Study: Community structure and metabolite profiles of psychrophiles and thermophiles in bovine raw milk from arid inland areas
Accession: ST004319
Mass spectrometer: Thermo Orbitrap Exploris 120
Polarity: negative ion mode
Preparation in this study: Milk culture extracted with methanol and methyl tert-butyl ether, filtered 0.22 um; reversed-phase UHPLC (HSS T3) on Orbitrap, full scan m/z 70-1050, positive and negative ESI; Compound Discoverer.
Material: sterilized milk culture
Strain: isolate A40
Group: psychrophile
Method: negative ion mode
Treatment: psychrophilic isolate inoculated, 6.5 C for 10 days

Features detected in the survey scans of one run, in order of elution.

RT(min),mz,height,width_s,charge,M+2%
5.97,660.500,3.2e4,8,-,-
5.97,185.083,3.2e4,5,-,-
5.97,776.555,2.9e4,5,-,-
5.97,605.045,2.4e4,2,-,-
5.98,700.612,2.9e4,2,-,-
5.98,679.565,2.5e4,3,-,-
5.98,527.242,1.7e5,2,1,44
5.98,323.022,9.8e4,45,-,-
5.98,353.175,9.1e4,2,-,-
5.98,477.345,6.3e4,6,-,-
5.98,455.209,5.7e4,4,-,-
5.98,483.280,2.8e4,4,-,-
5.98,327.255,2.7e4,3,-,-
5.99,439.214,1.1e5,4,1,-
5.99,102.932,7.3e4,49,-,-
5.99,739.049,3.0e4,2,-,-
5.99,272.232,4.6e4,11,-,-
5.99,161.936,4.5e4,24,-,-
5.99,629.095,3.7e4,3,-,-
5.99,727.069,2.7e4,3,-,-
5.99,875.675,2.6e4,11,-,-
5.99,754.581,2.5e4,4,-,-
5.99,350.041,2.5e4,4,-,-
5.99,606.300,2.4e4,2,-,-
6.00,471.204,5.5e4,4,-,-
6.00,554.149,4.9e4,4,-,-
6.00,570.136,4.3e4,3,-,-
6.00,503.056,2.7e4,3,-,-
6.01,319.229,8.8e4,3,-,-
6.01,579.333,8.4e4,3,-,-
6.01,867.074,7.6e4,2,-,-
6.01,391.083,4.9e4,2,-,-
6.01,132.924,4.4e4,5,-,-
6.01,231.140,4.4e4,3,-,-
6.01,325.240,2.8e4,5,-,-
6.01,541.077,2.4e4,5,-,-
6.01,784.139,6.5e4,2,-,-
6.01,373.064,4.9e4,2,-,-
6.01,171.103,4.6e4,26,-,-
6.01,425.054,3.6e4,2,-,-
6.01,452.074,3.5e4,3,-,-
6.01,401.173,3.3e4,2,-,-
6.01,730.542,3.0e4,4,-,-
6.01,255.197,2.9e4,2,-,-
6.01,607.296,2.6e4,2,-,-
6.02,453.114,1.4e5,6,-,-
6.02,183.005,3.2e4,4,-,-
6.02,545.080,3.1e4,5,-,-
6.02,116.922,2.0e4,2,-,-
6.02,520.069,1.9e5,60,-,-
6.02,360.194,7.3e4,2,-,-
6.03,396.222,1.1e5,3,-,-
6.03,713.131,3.6e4,9,-,-
6.03,131.036,2.2e4,2,-,-
6.03,533.229,4.1e4,12,-,-
6.03,413.198,3.9e4,6,-,-
6.03,256.073,3.8e4,7,-,-
6.03,705.473,2.8e4,5,-,-
6.04,527.260,4.4e4,4,-,-
6.04,606.346,3.6e4,1,-,-
6.04,738.510,3.5e4,11,-,-
6.04,213.096,3.3e4,3,-,-
6.04,850.604,3.2e4,4,-,-
6.04,545.330,2.6e4,2,-,-
6.04,429.233,8.0e4,2,-,-
6.04,331.136,6.0e4,3,-,-
6.04,134.048,3.9e4,105,-,-
6.04,112.955,3.0e4,4,-,-
6.05,521.371,4.7e4,5,-,-
6.05,619.277,3.5e4,11,-,-
6.05,327.255,3.4e4,7,-,-
6.05,715.514,3.4e4,6,-,-
6.05,800.549,3.2e4,2,-,-
6.05,271.121,2.5e4,5,-,-
6.05,468.124,2.3e4,3,-,-
6.05,329.139,1.5e5,2,-,-
6.05,356.158,4.6e4,1,-,-
6.05,146.994,4.4e4,21,-,-
6.05,803.061,4.0e4,3,-,-
6.05,562.309,3.6e4,6,-,-
6.05,375.258,3.4e4,6,-,-
6.05,182.994,2.1e4,2,-,-
6.06,720.127,6.7e4,4,-,-
6.06,718.534,4.0e4,21,-,-
6.06,527.093,3.4e4,6,-,-
6.06,118.933,3.1e4,10,-,-
6.06,561.225,3.1e4,2,-,-
6.06,112.052,3.0e4,5,-,-
6.06,775.066,2.8e4,1,-,-
6.06,935.391,1.7e5,3,1,51
6.06,930.612,4.8e4,16,-,-
6.06,848.151,4.3e4,2,-,-
6.06,953.400,3.9e4,1,1,-
6.06,821.131,3.4e4,1,-,-
6.06,831.161,2.0e5,3,1,-
6.06,573.210,1.8e5,3,1,-
6.06,931.086,5.0e4,1,-,-
6.06,303.234,4.3e4,15,-,-
6.07,634.148,6.4e4,3,1,-
6.07,325.185,4.2e4,2,-,-
6.07,166.052,3.0e4,3,-,-
6.07,277.182,2.7e4,4,-,-
6.07,393.269,6.8e4,13,-,-
6.07,158.979,3.3e4,5,-,-
6.07,597.158,2.9e4,4,-,-
6.07,768.556,2.8e4,1,-,-
6.08,283.192,4.8e4,4,-,-
6.08,607.129,4.2e4,2,-,-
6.08,565.398,4.0e4,5,-,-
6.08,408.298,3.6e4,4,-,-
6.08,221.156,3.2e4,2,-,-
6.08,512.076,1.7e5,6,-,-
6.08,353.217,1.4e5,3,1,-
6.08,514.073,1.4e5,5,-,-
6.08,783.373,9.3e4,2,1,-
6.08,333.285,5.6e4,6,-,-
6.08,329.110,5.4e4,20,-,-
6.08,157.919,4.8e4,10,-,-
6.08,597.395,4.1e4,6,-,-
6.08,500.280,3.9e4,7,-,-
6.08,122.000,3.6e4,3,-,-
6.08,717.084,3.5e4,2,-,-
6.08,113.025,3.3e4,5,-,-
6.08,466.030,3.3e4,3,-,-
6.08,955.191,2.9e4,3,-,-
6.08,457.027,2.7e4,2,-,-
6.09,295.229,2.1e5,3,1,-
6.09,469.109,1.3e5,3,-,-
6.09,513.077,9.5e4,4,-,-
6.09,632.317,5.8e4,13,-,-
6.09,481.159,4.6e4,2,-,-
6.09,325.240,3.5e4,3,-,-
6.09,843.339,3.4e4,1,-,-
6.09,512.100,3.3e4,4,-,-
6.09,645.382,2.9e4,3,-,-
6.09,611.163,2.8e4,5,-,-
6.09,523.333,2.6e4,4,-,-
6.09,551.310,1.3e5,30,-,-
6.09,551.130,3.4e4,3,-,-
6.10,421.203,1.1e5,4,-,-
6.10,429.215,5.8e4,2,-,-
6.10,399.276,4.8e4,20,-,-
6.10,599.044,3.0e4,3,-,-
6.10,127.015,2.7e4,3,-,-
6.10,214.860,2.4e4,3,-,-
6.11,895.174,1.7e5,2,1,-
6.11,912.165,3.6e4,2,-,-
6.11,140.987,3.4e4,24,-,-
6.11,532.133,3.2e4,2,-,-
6.11,882.625,3.1e4,4,-,-
6.11,476.279,3.0e4,2,-,-
6.11,445.244,2.9e4,3,-,-
6.11,237.917,2.7e4,4,-,-
6.11,679.154,6.1e4,2,-,-
6.11,789.550,4.5e4,3,-,-
6.11,769.116,3.6e4,3,-,-
6.11,735.577,3.4e4,2,-,-
6.11,455.231,3.1e4,3,-,-
6.12,331.269,7.8e4,44,-,-
6.12,581.437,6.8e4,25,-,-
6.12,757.119,4.8e4,3,-,-
6.12,182.989,4.3e4,12,-,-
6.12,419.052,4.1e4,4,-,-
6.12,533.317,3.8e4,16,-,-
6.12,527.259,3.7e4,3,-,-
6.12,568.364,3.5e4,3,-,-
6.12,355.196,9.3e4,3,-,-
6.12,784.139,6.4e4,3,-,-
6.12,723.351,5.3e4,1,-,-
6.12,867.074,4.8e4,5,-,-
6.12,349.241,3.8e4,2,-,-
6.12,812.546,3.5e4,2,-,-
6.12,811.341,3.0e4,3,-,-
6.13,307.265,8.6e4,9,-,-
6.13,577.185,4.3e4,25,-,-
6.13,821.634,4.1e4,10,-,-
6.13,544.282,3.5e4,5,-,-
6.13,468.125,3.1e4,1,-,-
6.13,800.548,3.0e4,4,-,-
6.13,423.422,3.0e4,2,-,-
6.13,753.374,2.6e4,2,-,-
6.13,653.071,1.5e5,5,1,-
6.13,753.099,5.5e4,3,-,-
6.14,571.112,1.7e5,5,1,35
6.14,607.424,1.4e5,21,1,25
6.14,134.866,1.1e5,53,-,-
6.14,698.161,6.7e4,4,-,-
6.14,667.155,5.9e4,9,-,-
6.14,748.527,4.0e4,6,-,-
6.14,395.391,3.9e4,7,-,-
6.14,114.057,3.9e4,5,-,-
6.14,519.178,3.8e4,3,-,-
6.14,391.217,3.3e4,3,-,-
6.14,612.118,3.1e4,4,-,-
6.14,393.018,2.6e4,2,-,-
6.14,671.142,6.5e4,2,-,-
6.14,501.055,3.6e4,3,-,-
6.14,528.184,3.2e4,3,-,-
6.15,181.072,3.9e4,2,-,-
6.15,641.379,3.3e4,2,-,-
6.16,155.866,9.3e4,35,-,-
6.16,404.311,5.1e4,7,-,-
6.16,605.048,3.8e4,1,-,-
6.16,639.203,3.4e4,3,-,-
6.16,959.186,1.1e5,3,1,-
6.16,550.113,1.1e5,2,-,-
6.16,743.167,5.7e4,2,-,-
6.16,523.095,5.2e4,3,-,-
6.16,562.309,4.6e4,7,-,-
6.16,209.068,4.5e4,20,-,-
6.16,821.567,3.8e4,1,-,-
6.16,319.229,3.4e4,2,-,-
6.16,378.258,2.7e4,3,-,-
6.17,467.126,1.1e5,32,-,-
6.17,665.104,4.9e4,17,-,-
6.17,516.127,4.7e4,12,-,-
6.17,725.072,3.9e4,16,-,-
6.17,882.481,3.4e4,2,-,-
6.17,696.472,2.9e4,2,-,-
6.17,525.117,2.9e4,3,-,-
6.17,359.085,1.9e5,3,1,-
6.17,525.095,1.8e5,40,-,-
6.17,474.881,1.5e5,3,-,-
6.17,476.878,1.4e5,2,-,-
6.17,428.875,1.3e5,2,-,-
6.17,315.059,7.2e4,3,-,-
6.17,555.341,5.7e4,28,-,-
6.17,605.298,4.5e4,26,-,-
6.17,202.044,4.3e4,5,-,-
6.18,298.048,2.0e5,2,-,-
6.18,527.320,1.5e5,42,-,-
6.18,299.045,1.5e5,2,-,-
6.18,349.056,9.8e4,3,-,-
6.18,430.872,9.4e4,3,-,-
6.18,472.884,9.0e4,2,-,-
6.18,731.168,7.4e4,5,-,-
6.18,351.053,5.4e4,1,-,-
6.18,325.019,4.9e4,27,-,-
6.18,821.133,4.0e4,3,-,-
6.18,504.102,3.9e4,2,-,-
6.18,756.595,3.7e4,6,-,-
6.18,457.026,3.0e4,2,-,-
6.18,615.145,1.0e5,6,1,-
6.18,370.203,1.0e5,2,-,-
6.18,426.878,6.2e4,3,-,-
6.18,826.563,5.1e4,13,-,-
6.18,432.869,5.0e4,2,-,-
6.18,522.068,4.9e4,2,-,-
6.18,122.000,4.2e4,3,-,-
6.18,563.068,3.8e4,5,-,-
6.18,328.287,3.8e4,2,-,-
6.18,629.386,3.7e4,3,-,-
6.18,764.584,3.7e4,4,-,-
6.19,441.103,2.1e5,34,-,-
6.19,848.151,7.5e4,3,-,-
6.19,130.999,5.7e4,24,-,-
6.19,494.343,5.5e4,7,-,-
6.19,509.172,5.1e4,31,-,-
6.19,735.155,4.3e4,1,-,-
6.19,422.081,3.9e4,3,-,-
6.19,423.183,3.7e4,2,-,-
6.19,663.147,1.7e5,4,-,-
6.19,132.868,1.5e5,66,-,-
6.19,745.079,1.1e5,3,-,-
6.19,145.924,9.3e4,20,-,-
6.19,552.312,6.3e4,23,-,-
6.19,517.086,5.3e4,5,-,-
6.19,232.925,4.8e4,8,-,-
6.19,473.244,3.3e4,2,-,-
6.19,395.267,3.1e4,3,-,-
6.19,515.125,1.2e5,18,-,-
6.19,142.929,6.1e4,10,-,-
6.19,779.567,5.9e4,18,-,-
6.19,817.114,5.4e4,2,-,-
6.19,138.020,5.3e4,7,-,-
6.19,183.005,4.4e4,3,-,-
6.19,404.131,4.0e4,4,-,-
6.19,411.386,3.1e4,2,-,-
6.20,762.174,8.5e4,3,-,-
6.20,641.093,4.9e4,24,-,-
6.20,239.068,4.3e4,23,-,-
6.20,399.277,4.1e4,3,-,-
6.20,155.994,4.9e4,25,-,-
6.20,311.224,4.8e4,12,-,-
6.21,713.131,7.9e4,19,-,-
6.21,752.376,4.6e4,1,1,-
6.21,645.383,4.4e4,5,-,-
6.21,256.073,4.1e4,2,-,-
6.21,618.161,3.5e4,3,-,-
6.21,183.989,3.4e4,3,-,-
6.21,592.469,1.2e5,27,-,-
6.21,501.074,1.2e5,9,-,-
6.21,554.339,1.1e5,43,-,-
6.21,620.361,5.3e4,2,-,-
6.21,660.500,4.7e4,15,-,-
6.21,630.390,4.1e4,2,-,-
6.22,250.137,1.9e5,3,1,-
6.22,840.467,1.3e5,2,-,-
6.22,287.109,8.7e4,2,-,-
6.22,679.155,6.5e4,3,-,-
6.22,533.229,5.3e4,15,-,-
6.22,598.318,4.8e4,3,-,-
6.22,730.542,4.6e4,12,-,-
6.22,693.137,3.9e4,2,-,-
6.22,768.156,3.6e4,2,-,-
6.22,285.112,1.7e5,3,-,-
6.22,587.104,1.2e5,2,-,-
6.22,912.164,7.0e4,3,-,-
6.22,264.125,5.0e4,3,-,-
6.22,528.184,4.7e4,3,-,-
6.22,800.548,4.0e4,4,-,-
6.23,669.064,9.4e4,2,-,-
6.23,323.155,8.4e4,3,-,-
6.23,128.036,5.6e4,24,-,-
6.23,716.161,5.4e4,14,-,-
6.23,639.203,5.1e4,2,-,-
6.23,500.280,4.8e4,2,-,-
6.23,244.986,4.5e4,17,-,-
6.23,174.050,4.3e4,7,-,-
6.23,882.627,5.3e4,7,-,-
6.23,134.048,3.9e4,4,-,-
6.23,875.673,3.8e4,11,-,-
6.24,313.239,1.1e5,7,-,-
6.24,826.187,1.0e5,2,-,-
6.24,795.180,9.5e4,4,-,-
6.24,529.318,7.3e4,35,-,-
6.24,767.545,4.8e4,5,-,-
6.24,521.119,3.9e4,3,-,-
6.24,271.121,3.3e4,2,-,-
6.24,161.936,5.6e4,5,-,-
6.24,821.634,4.0e4,5,-,-
6.24,876.509,4.0e4,17,-,-
6.24,391.217,3.5e4,3,-,-
6.24,339.201,3.1e4,3,-,-
6.25,397.203,8.3e4,9,-,-
6.25,657.194,4.8e4,4,-,-
6.25,417.215,4.2e4,2,-,-
6.25,297.281,3.8e4,3,-,-
6.25,483.207,1.6e5,2,-,-
6.25,503.101,9.1e4,25,-,-
6.25,590.125,6.3e4,14,-,-
6.25,239.130,6.2e4,17,-,-
6.25,843.597,6.0e4,13,-,-
6.25,501.056,5.3e4,3,-,-
6.25,419.052,4.8e4,8,-,-
6.25,850.605,4.7e4,4,-,-
6.25,397.240,4.6e4,2,-,-
6.25,421.311,4.4e4,5,-,-
6.25,516.088,3.3e4,2,-,-
6.26,309.154,8.0e4,3,-,-
6.26,657.122,4.8e4,2,-,-
6.26,753.372,3.4e4,2,-,-
6.26,236.106,3.2e4,3,-,-
6.26,437.269,7.3e4,5,-,-
6.26,523.333,4.3e4,8,-,-
6.26,805.627,3.7e4,9,-,-
6.26,482.335,3.4e4,2,-,-
6.27,557.339,2.1e5,2,1,-
6.27,473.284,1.2e5,3,-,-
6.27,976.177,5.9e4,3,-,-
6.27,651.120,1.6e5,3,-,-
6.27,293.213,1.1e5,8,-,-
6.27,441.193,6.2e4,19,-,-
6.27,585.132,5.9e4,5,-,-
6.27,863.178,4.3e4,1,-,-
6.28,848.494,1.0e5,3,-,-
6.28,734.573,7.5e4,26,-,-
6.28,573.132,6.4e4,2,-,-
6.28,404.311,4.9e4,3,-,-
6.28,510.104,4.6e4,2,-,-
6.28,348.276,4.5e4,3,-,-
6.28,137.025,4.4e4,2,-,-
6.28,733.079,2.0e5,3,1,-
6.28,271.229,1.9e5,4,1,-
6.28,890.199,6.8e4,3,-,-
6.28,714.132,5.1e4,6,-,-
6.28,761.074,4.7e4,1,-,-
6.28,182.047,4.2e4,5,-,-
6.28,383.072,3.8e4,3,-,-
6.29,601.365,1.2e5,2,-,-
6.29,859.193,8.5e4,3,-,-
6.29,865.486,7.8e4,2,-,-
6.29,285.245,6.9e4,6,-,-
6.29,856.664,6.2e4,18,-,-
6.29,319.229,5.1e4,3,-,-
6.29,483.330,5.1e4,2,-,-
6.29,790.600,4.7e4,11,-,-
6.29,641.094,4.2e4,4,-,-
6.29,349.242,3.2e4,2,-,-
6.29,743.167,6.1e4,3,-,-
6.29,721.511,5.3e4,8,-,-
6.29,522.068,4.3e4,3,-,-
6.29,453.114,3.8e4,4,-,-
6.30,645.384,8.0e4,13,-,-
6.30,756.596,5.1e4,3,-,-
6.30,735.576,4.9e4,2,-,-
6.30,523.333,4.7e4,1,-,-
6.30,479.226,3.6e4,2,-,-
6.30,712.492,3.6e4,3,-,-
6.30,214.860,3.6e4,2,-,-
